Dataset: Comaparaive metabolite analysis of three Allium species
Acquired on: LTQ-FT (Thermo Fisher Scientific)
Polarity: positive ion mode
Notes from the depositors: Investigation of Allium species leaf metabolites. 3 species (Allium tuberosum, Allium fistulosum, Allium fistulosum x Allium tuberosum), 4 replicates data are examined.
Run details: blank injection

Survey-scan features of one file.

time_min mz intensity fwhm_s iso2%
3.58 265.955 7.0e4 13 -
3.63 810.418 3.3e6 7 -
3.63 308.001 1.1e6 9 105
3.63 235.181 5.1e5 48 -
3.63 311.995 4.3e5 13 11
3.63 610.276 2.5e5 13 -
3.63 553.598 1.4e5 6 -
3.63 376.039 1.4e5 15 -
3.63 540.615 1.3e5 6 -
3.63 811.381 9.6e4 12 -
3.85 235.181 3.3e5 11 -
3.85 376.039 9.7e4 14 -
3.93 308.002 3.8e5 6 -
4.08 235.181 4.2e5 7 -
4.08 609.240 7.0e4 6 -
4.10 308.001 1.0e6 13 94
4.10 311.995 3.6e5 24 -
4.10 611.287 2.5e5 9 -
4.10 553.262 2.1e5 9 -
4.10 540.613 1.4e5 8 -
4.10 265.954 1.2e5 17 -
4.10 570.326 9.6e4 8 -
4.10 811.376 8.3e4 9 -
4.10 810.452 7.5e4 8 -
4.18 308.002 4.0e5 9 -
4.31 376.040 7.6e4 9 -
4.33 308.001 9.2e5 12 -
4.33 309.998 8.9e5 17 1
4.33 235.181 3.8e5 23 -
4.33 553.262 1.7e5 8 -
4.33 540.613 1.2e5 8 -
4.33 265.954 1.2e5 8 -
4.36 611.287 2.3e5 11 -
4.36 376.038 1.1e5 15 7
4.36 810.343 9.3e4 8 -
4.36 609.241 8.0e4 21 -
4.51 609.272 4.9e5 11 -
4.51 311.995 2.4e5 23 -
4.51 265.954 8.2e4 15 -
4.56 309.998 6.5e5 11 -
4.56 308.002 5.1e5 8 -
4.56 376.039 9.3e4 11 -
4.76 376.038 1.2e5 11 -
4.79 265.954 1.0e5 14 -
4.81 309.999 4.6e5 6 -
4.96 308.001 1.0e6 38 89
4.96 235.181 4.4e5 33 -
4.96 311.995 3.4e5 47 -
4.96 810.878 2.2e5 12 -
4.96 611.288 2.1e5 33 -
4.96 540.613 1.6e5 6 -
4.96 570.326 1.0e5 6 -
4.96 265.954 1.0e5 12 -
4.96 1114.555 9.6e4 15 -
4.96 810.451 9.5e4 6 -
4.96 811.378 9.1e4 7 -
4.96 540.948 7.8e4 6 -
4.96 1361.766 7.4e4 8 -
4.96 818.916 7.1e4 8 -
5.21 235.181 2.7e5 6 -
5.37 308.002 8.6e5 6 103
5.37 235.181 4.7e5 15 -
5.37 810.938 1.6e5 10 -
5.37 376.039 1.3e5 38 -
5.37 265.955 1.1e5 10 -
5.37 267.952 9.1e4 6 -
5.42 553.597 1.3e5 9 -
5.42 610.295 1.2e5 15 -
5.42 818.416 1.0e5 16 -
5.42 265.954 9.2e4 14 -
5.42 540.614 8.2e4 9 -
5.42 267.951 7.2e4 9 -
5.52 308.001 5.9e5 9 -
5.54 309.998 6.4e5 27 -
5.54 235.181 3.7e5 14 -
5.54 376.039 1.1e5 27 -
5.54 265.954 6.8e4 6 -
5.64 308.001 7.0e5 14 -
5.64 311.001 8.0e4 18 -
5.85 308.001 6.4e5 15 -
5.85 235.181 3.3e5 18 -
5.85 265.954 7.0e4 14 -
5.97 309.998 4.2e5 6 -
6.02 235.181 3.4e5 12 -
6.10 235.181 4.8e5 8 -
6.12 309.998 9.8e5 13 -
6.12 308.001 9.8e5 12 -
6.12 311.995 3.8e5 20 -
6.15 812.422 1.1e5 8 -
6.15 540.614 9.6e4 8 -
6.21 274.007 1.4e5 9 -
6.40 482.153 6.9e4 12 -
6.57 463.130 5.4e5 184 -
6.63 235.180 1.4e5 31 -
6.63 241.074 8.4e4 21 -
6.66 332.119 1.6e5 59 -
6.70 389.111 3.6e5 134 20
6.70 274.007 7.5e4 18 -
6.76 376.038 1.9e5 75 -
6.83 315.093 1.9e5 57 -
